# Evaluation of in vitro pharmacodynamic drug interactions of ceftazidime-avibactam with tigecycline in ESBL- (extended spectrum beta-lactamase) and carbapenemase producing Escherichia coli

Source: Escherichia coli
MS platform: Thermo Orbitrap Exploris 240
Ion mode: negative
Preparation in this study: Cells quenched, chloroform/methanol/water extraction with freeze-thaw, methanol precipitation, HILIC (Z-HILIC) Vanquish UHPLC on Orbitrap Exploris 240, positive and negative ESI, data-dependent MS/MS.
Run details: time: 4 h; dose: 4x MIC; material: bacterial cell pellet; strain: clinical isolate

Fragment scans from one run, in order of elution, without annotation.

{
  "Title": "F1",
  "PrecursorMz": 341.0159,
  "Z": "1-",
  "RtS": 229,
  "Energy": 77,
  "mz": [63.0798,90.7332,151.0262],
  "intensity": [11,10,100]
}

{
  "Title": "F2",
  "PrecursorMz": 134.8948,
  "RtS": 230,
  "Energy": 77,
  "mz": [41.4339,89.6025,99.9260,111.6499,116.7703,124.3526,134.8947],
  "intensity": [4,5,13,5,5,5,100]
}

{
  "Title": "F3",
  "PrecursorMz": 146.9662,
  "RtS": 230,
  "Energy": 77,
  "mz": [61.9884,71.0503,98.9120],
  "intensity": [100,48,8]
}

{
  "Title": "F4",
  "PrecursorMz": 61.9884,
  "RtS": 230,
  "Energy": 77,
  "mz": [45.9935,61.9885],
  "intensity": [6,100]
}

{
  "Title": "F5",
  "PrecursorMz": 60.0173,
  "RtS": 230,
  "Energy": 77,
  "mz": [59.0139,59.9853,60.0173],
  "intensity": [1,1,100]
}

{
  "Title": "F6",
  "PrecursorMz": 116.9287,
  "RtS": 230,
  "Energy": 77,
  "mz": [59.0141,67.9129,99.9259,116.9287],
  "intensity": [7,4,38,100]
}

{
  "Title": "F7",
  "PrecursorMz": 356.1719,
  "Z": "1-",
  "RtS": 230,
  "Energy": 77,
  "mz": [60.9416,61.9884,69.8877,94.9174,105.9616,130.0563,135.0466,155.1970,243.2576],
  "intensity": [66,100,73,64,73,63,65,65,84]
}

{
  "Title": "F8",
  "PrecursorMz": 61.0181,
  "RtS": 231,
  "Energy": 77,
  "mz": [61.0182],
  "intensity": [100]
}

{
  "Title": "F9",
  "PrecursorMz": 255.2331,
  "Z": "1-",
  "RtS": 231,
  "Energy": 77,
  "mz": [154.9477,255.2330],
  "intensity": [2,100]
}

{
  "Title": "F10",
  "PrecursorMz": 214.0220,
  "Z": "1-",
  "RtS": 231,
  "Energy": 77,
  "mz": [50.1977,73.1920,77.9259,88.3467,103.2464,184.0869,206.9233],
  "intensity": [88,80,95,78,99,100,81]
}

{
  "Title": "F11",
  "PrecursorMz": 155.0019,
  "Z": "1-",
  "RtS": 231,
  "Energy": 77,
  "mz": [46.4386,49.0706,50.4253,67.4090,87.7477,105.6022],
  "intensity": [97,79,83,100,74,74]
}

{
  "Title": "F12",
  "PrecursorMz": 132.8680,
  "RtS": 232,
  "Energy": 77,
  "mz": [65.0148,106.0418,132.8680],
  "intensity": [5,5,100]
}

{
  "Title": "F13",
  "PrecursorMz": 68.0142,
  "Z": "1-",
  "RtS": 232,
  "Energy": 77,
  "mz": [50.0037,68.0143],
  "intensity": [56,100]
}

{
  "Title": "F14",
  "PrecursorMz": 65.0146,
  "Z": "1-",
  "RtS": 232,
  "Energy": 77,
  "mz": [64.0068,65.0146],
  "intensity": [6,100]
}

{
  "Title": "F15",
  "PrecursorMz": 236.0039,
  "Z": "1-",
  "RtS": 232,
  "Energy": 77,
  "mz": [53.9283,100.0083,151.0263,154.9268,163.9035,177.0921,180.0481,192.1175],
  "intensity": [7,7,100,7,7,10,7,10]
}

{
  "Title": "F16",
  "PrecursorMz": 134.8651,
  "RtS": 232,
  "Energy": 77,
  "mz": [53.5826,61.2603,99.9259,134.8657],
  "intensity": [3,3,8,100]
}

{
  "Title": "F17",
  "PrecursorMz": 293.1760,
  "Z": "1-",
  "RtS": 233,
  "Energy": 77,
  "mz": [71.0140,96.9603,192.1160,193.1594,209.0961,220.1468,221.1549,221.1826,236.1058,274.8805,282.3297],
  "intensity": [5,3,7,4,2,45,100,4,65,8,2]
}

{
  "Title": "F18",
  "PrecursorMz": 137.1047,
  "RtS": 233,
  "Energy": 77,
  "mz": [47.9305,137.1047],
  "intensity": [6,100]
}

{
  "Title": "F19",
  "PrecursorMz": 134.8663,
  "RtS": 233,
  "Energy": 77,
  "mz": [42.8593,48.5786,51.6616,85.5444,99.9258,134.8656],
  "intensity": [3,3,3,2,5,100]
}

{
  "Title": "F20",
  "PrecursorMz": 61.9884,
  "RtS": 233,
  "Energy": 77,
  "mz": [45.9935,61.9885],
  "intensity": [6,100]
}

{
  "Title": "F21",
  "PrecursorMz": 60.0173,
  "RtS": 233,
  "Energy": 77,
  "mz": [60.0173],
  "intensity": [100]
}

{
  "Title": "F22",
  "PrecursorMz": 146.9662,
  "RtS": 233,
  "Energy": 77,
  "mz": [45.9935,61.9884,71.0503],
  "intensity": [9,100,34]
}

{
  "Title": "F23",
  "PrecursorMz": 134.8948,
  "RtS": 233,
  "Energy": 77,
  "mz": [99.9260,110.0559,134.8947],
  "intensity": [13,5,100]
}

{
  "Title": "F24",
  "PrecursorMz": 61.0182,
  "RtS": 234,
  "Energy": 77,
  "mz": [61.0182],
  "intensity": [100]
}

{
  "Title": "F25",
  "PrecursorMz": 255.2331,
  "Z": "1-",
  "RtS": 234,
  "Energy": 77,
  "mz": [116.0466,255.2331],
  "intensity": [2,100]
}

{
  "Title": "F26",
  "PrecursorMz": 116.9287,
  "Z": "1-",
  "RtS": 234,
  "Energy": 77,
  "mz": [59.0140,99.9261,116.9288],
  "intensity": [12,37,100]
}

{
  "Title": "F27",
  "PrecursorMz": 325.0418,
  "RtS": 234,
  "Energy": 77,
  "mz": [79.9577,127.8452,151.0264,183.0126],
  "intensity": [20,12,100,25]
}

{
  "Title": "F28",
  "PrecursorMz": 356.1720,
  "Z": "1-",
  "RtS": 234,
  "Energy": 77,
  "mz": [50.4686,55.3322,61.3861,62.9037,65.3069,70.6164,75.8403,93.0683,125.7391,130.4625,150.7599,259.7784,273.5111],
  "intensity": [91,91,95,100,91,76,94,100,80,88,80,87,90]
}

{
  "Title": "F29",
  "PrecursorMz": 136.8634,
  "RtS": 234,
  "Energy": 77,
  "mz": [48.4664,50.1790,52.6279,73.5756,136.8632],
  "intensity": [8,9,8,10,100]
}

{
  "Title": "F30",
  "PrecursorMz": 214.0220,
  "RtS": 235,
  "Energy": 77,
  "mz": [48.3672,51.2945,52.4242,64.5213,66.2079,75.0187,97.9041,111.6321,154.2683],
  "intensity": [74,100,71,63,74,77,71,75,72]
}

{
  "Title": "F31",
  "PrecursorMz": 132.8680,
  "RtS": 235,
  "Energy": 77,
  "mz": [65.0147,94.9640,106.0415,118.0406,132.8681],
  "intensity": [10,3,6,4,100]
}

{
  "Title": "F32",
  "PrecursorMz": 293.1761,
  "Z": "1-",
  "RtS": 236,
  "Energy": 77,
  "mz": [71.0140,90.0128,96.9602,192.1163,193.1614,220.1471,221.1549,221.1824,236.1060,274.8817,293.1773],
  "intensity": [6,2,3,6,4,50,100,3,73,6,5]
}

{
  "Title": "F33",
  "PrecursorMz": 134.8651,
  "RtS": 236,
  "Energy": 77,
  "mz": [99.9262,105.9051,134.8658],
  "intensity": [11,3,100]
}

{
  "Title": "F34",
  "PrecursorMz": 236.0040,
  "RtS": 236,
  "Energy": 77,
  "mz": [151.0264,177.0921,192.1153],
  "intensity": [100,27,31]
}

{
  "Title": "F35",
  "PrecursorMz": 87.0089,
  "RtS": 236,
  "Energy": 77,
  "mz": [41.0177,58.7503,87.0086],
  "intensity": [79,81,100]
}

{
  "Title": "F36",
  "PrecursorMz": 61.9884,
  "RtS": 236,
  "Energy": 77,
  "mz": [45.9935,61.9885],
  "intensity": [7,100]
}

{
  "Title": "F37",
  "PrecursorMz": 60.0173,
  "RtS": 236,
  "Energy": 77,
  "mz": [60.0173],
  "intensity": [100]
}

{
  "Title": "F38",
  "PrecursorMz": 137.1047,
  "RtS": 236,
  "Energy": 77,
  "mz": [133.0179,137.1049],
  "intensity": [5,100]
}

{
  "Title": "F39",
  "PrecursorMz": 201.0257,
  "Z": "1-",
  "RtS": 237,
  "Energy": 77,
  "mz": [45.4345,51.7335,59.0139,61.6435,72.0607,94.5752,176.5304],
  "intensity": [12,12,100,15,13,14,16]
}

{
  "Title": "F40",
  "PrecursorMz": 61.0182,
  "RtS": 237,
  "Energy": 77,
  "mz": [61.0182],
  "intensity": [100]
}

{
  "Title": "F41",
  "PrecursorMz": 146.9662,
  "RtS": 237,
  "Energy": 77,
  "mz": [44.9984,45.9936,61.9885,71.0504],
  "intensity": [2,6,100,14]
}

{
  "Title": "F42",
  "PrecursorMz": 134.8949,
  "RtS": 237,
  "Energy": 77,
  "mz": [43.9576,99.9259,134.8948],
  "intensity": [6,11,100]
}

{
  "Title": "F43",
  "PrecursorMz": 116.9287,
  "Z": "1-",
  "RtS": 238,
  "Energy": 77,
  "mz": [48.9384,59.0140,90.0104,99.9260,116.9287],
  "intensity": [5,12,7,39,100]
}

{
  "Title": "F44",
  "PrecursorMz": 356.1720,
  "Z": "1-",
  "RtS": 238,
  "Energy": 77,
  "mz": [50.8075,59.2622,66.4908,107.9292,318.3041],
  "intensity": [89,87,82,100,94]
}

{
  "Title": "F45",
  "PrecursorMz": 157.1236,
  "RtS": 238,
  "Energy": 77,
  "mz": [59.0140,157.1241],
  "intensity": [100,64]
}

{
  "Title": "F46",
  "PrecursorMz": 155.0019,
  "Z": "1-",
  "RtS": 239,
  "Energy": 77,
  "mz": [56.0405,70.1286,76.9699,81.4464],
  "intensity": [96,100,92,88]
}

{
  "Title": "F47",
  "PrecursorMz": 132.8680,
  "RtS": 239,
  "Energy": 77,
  "mz": [63.9443,110.9654,132.8680],
  "intensity": [4,4,100]
}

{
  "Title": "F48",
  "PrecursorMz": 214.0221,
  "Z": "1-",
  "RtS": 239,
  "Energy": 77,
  "mz": [48.6772,59.9581,67.2467,72.7060,73.4685,96.6240,104.8237,127.0800],
  "intensity": [100,88,94,78,81,71,85,75]
}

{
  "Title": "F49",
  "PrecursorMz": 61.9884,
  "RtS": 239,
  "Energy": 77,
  "mz": [45.9935,61.9885],
  "intensity": [7,100]
}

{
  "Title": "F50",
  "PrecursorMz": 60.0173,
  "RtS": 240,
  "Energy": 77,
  "mz": [60.0173],
  "intensity": [100]
}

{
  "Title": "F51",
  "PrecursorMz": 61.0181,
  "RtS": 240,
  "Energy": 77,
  "mz": [61.0181],
  "intensity": [100]
}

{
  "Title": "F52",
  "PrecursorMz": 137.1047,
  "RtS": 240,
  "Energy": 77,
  "mz": [53.0596,130.9688,137.1048],
  "intensity": [3,3,100]
}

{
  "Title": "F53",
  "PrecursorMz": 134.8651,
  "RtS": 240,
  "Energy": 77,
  "mz": [88.9498,99.9258,134.8656],
  "intensity": [3,8,100]
}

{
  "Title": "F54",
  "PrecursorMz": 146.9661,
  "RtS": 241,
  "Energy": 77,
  "mz": [45.9936,61.9885,71.0502],
  "intensity": [4,100,14]
}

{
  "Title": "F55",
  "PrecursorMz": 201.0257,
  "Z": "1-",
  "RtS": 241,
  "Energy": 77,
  "mz": [45.5820,59.0139,95.2375,116.0757],
  "intensity": [13,100,14,13]
}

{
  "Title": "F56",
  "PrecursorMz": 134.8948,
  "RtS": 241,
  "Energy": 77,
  "mz": [42.9876,99.9262,134.8947],
  "intensity": [5,13,100]
}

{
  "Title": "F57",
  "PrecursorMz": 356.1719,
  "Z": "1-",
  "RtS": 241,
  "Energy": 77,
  "mz": [62.9790,77.1145,88.2093,91.1917,112.7828,268.6478],
  "intensity": [82,99,95,90,100,88]
}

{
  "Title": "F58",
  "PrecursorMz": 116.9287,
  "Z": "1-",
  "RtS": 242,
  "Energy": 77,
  "mz": [59.0140,90.0099,99.9259,116.9287],
  "intensity": [13,4,35,100]
}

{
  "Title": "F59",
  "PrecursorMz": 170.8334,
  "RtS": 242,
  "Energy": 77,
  "mz": [53.3038,55.7511,69.4444,76.2478,93.0756,100.2762,170.8332],
  "intensity": [39,36,37,36,34,37,100]
}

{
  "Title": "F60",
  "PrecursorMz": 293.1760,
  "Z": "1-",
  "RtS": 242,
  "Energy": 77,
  "mz": [58.9786,71.0142,96.9605,192.1153,193.1609,220.1470,221.1549,236.1057,274.8826,293.1786],
  "intensity": [2,6,2,7,2,51,100,62,4,4]
}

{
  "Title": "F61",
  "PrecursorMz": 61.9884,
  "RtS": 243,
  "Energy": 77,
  "mz": [45.9935,61.9885],
  "intensity": [6,100]
}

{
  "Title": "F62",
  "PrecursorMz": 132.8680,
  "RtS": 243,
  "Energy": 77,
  "mz": [56.0187,65.0147,132.8681],
  "intensity": [4,8,100]
}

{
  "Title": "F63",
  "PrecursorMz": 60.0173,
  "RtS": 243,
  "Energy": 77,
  "mz": [60.0173],
  "intensity": [100]
}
